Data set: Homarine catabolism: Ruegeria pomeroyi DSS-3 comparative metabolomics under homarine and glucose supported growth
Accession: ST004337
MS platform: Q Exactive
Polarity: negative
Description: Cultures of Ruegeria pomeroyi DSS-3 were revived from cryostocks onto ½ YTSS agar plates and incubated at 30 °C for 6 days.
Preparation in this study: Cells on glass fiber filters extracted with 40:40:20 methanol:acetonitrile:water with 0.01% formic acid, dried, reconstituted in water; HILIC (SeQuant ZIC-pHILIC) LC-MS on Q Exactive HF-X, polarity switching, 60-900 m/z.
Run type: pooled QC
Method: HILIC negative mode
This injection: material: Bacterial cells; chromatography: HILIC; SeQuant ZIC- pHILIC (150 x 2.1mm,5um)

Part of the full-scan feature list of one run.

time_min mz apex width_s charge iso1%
14.14 128.0342 8.1e5 38 - -
14.14 314.8771 4.6e5 10 - -
14.14 97.2064 4.5e5 11 - -
14.15 96.9588 4.9e8 11 1 0
14.15 194.9269 7.6e7 10 1 0
14.15 61.9952 7.5e6 43 - -
14.15 62.9961 5.3e6 650 - -
14.15 97.9582 3.7e6 7 - -
14.15 79.9561 1.9e6 10 - -
14.15 292.8950 8.5e5 7 - -
14.15 176.9161 8.5e5 10 - -
14.15 61.0007 5.5e5 34 - -
14.15 254.8943 4.1e5 18 - -
14.17 109.0395 1.3e6 4 - -
14.17 83.0239 1.2e6 5 - -
14.17 195.9263 1.1e6 11 - -
14.17 91.0289 7.3e5 5 - -
14.17 82.0286 4.7e5 4 - -
14.18 213.0780 3.5e6 835 1 5
14.18 81.0446 9.9e5 71 - -
14.18 145.0510 6.7e5 8 - -
14.18 96.9084 4.6e5 12 - -
14.18 112.9844 4.5e5 15 - -
14.20 80.9639 7.4e5 185 - -
14.21 121.0433 5.7e5 15 - -
14.25 118.9409 9.1e5 23 - -
14.25 88.0028 5.6e5 17 - -
14.28 88.9868 1.3e6 16 - -
14.33 107.0351 1.6e6 5 - -
14.40 191.0191 2.4e6 7 1 7
14.40 270.9255 4.2e5 8 - -
14.64 116.9274 5.4e5 10 - -
14.71 172.9571 1.9e6 189 - -
14.77 154.9464 6.3e5 182 - -
14.81 83.0238 1.0e6 13 1 5
14.81 91.0289 5.7e5 24 1 8
14.81 145.0510 5.7e5 11 1 10
14.81 81.0446 5.5e5 86 - -
15.18 61.9871 3.2e6 4 - -
15.28 95.9790 4.5e5 66 - -
15.41 83.0238 7.2e5 31 - -
15.68 80.9639 5.9e5 46 - -
15.80 194.9053 4.9e5 127 - -
15.86 61.9871 1.0e6 78 - -
15.86 95.9789 4.1e5 74 - -
15.88 116.9274 9.8e5 116 - -
15.99 132.0557 5.8e5 77 - -
15.99 91.0289 4.7e5 20 - -
16.00 109.0395 8.0e5 23 - -
16.23 83.0238 1.0e6 35 - -
16.36 80.9639 5.0e5 15 - -
16.45 96.9588 7.5e5 20 - -
16.49 109.0395 8.4e5 17 - -
16.49 91.0289 4.9e5 5 1 7
16.52 76.9688 6.1e5 32 - -
16.61 91.0289 6.4e5 66 - -
16.83 107.0351 1.4e6 31 - -
16.83 109.0395 1.3e6 18 - -
16.83 83.0238 1.2e6 46 - -
16.83 132.0556 7.4e5 30 - -
16.83 145.0510 6.1e5 45 1 10
16.83 81.0446 5.7e5 95 - -
16.83 82.0286 4.5e5 21 - -
16.83 65.0132 4.3e5 20 - -
16.96 109.0395 1.0e6 28 - -
16.96 132.0556 6.5e5 6 - -
16.97 61.9871 1.0e6 47 - -
17.05 96.9589 6.5e5 15 - -
17.13 96.9589 6.4e5 6 - -
17.17 80.9639 4.6e5 68 - -
17.23 96.9589 5.7e5 6 - -
17.25 76.9688 6.1e5 175 - -
17.25 90.9701 4.4e5 82 - -
17.36 109.0395 1.0e6 6 - -
17.39 96.9589 6.0e5 9 - -
17.50 96.9588 5.7e5 6 - -
17.57 90.9701 4.8e5 32 - -
17.62 132.0556 7.2e5 43 - -
17.70 61.9871 9.7e5 34 - -
17.73 81.0446 4.7e5 32 1 6
17.80 132.0556 7.7e5 11 - -
17.80 91.0289 6.0e5 9 - -
17.80 145.0510 5.4e5 15 - -
17.85 109.0395 1.1e6 29 - -
17.99 109.0395 8.6e5 14 - -
18.29 61.9871 8.4e5 65 - -
18.29 132.0556 5.8e5 9 - -
18.29 90.9701 4.8e5 36 - -
18.40 132.0556 6.9e5 15 - -
18.88 212.0746 3.1e7 863 - -
18.88 214.0703 1.3e6 820 - -
18.88 80.9639 8.8e5 10 - -
19.02 80.9639 8.3e5 32 - -
19.05 61.9871 8.1e5 5 - -
19.13 90.9701 5.3e5 98 - -
19.31 132.0556 8.0e5 117 1 10
19.36 91.0289 7.4e5 18 - -
19.38 68.0129 5.4e5 101 - -
19.79 109.0395 1.3e6 129 - -
19.79 61.9871 7.3e5 58 - -
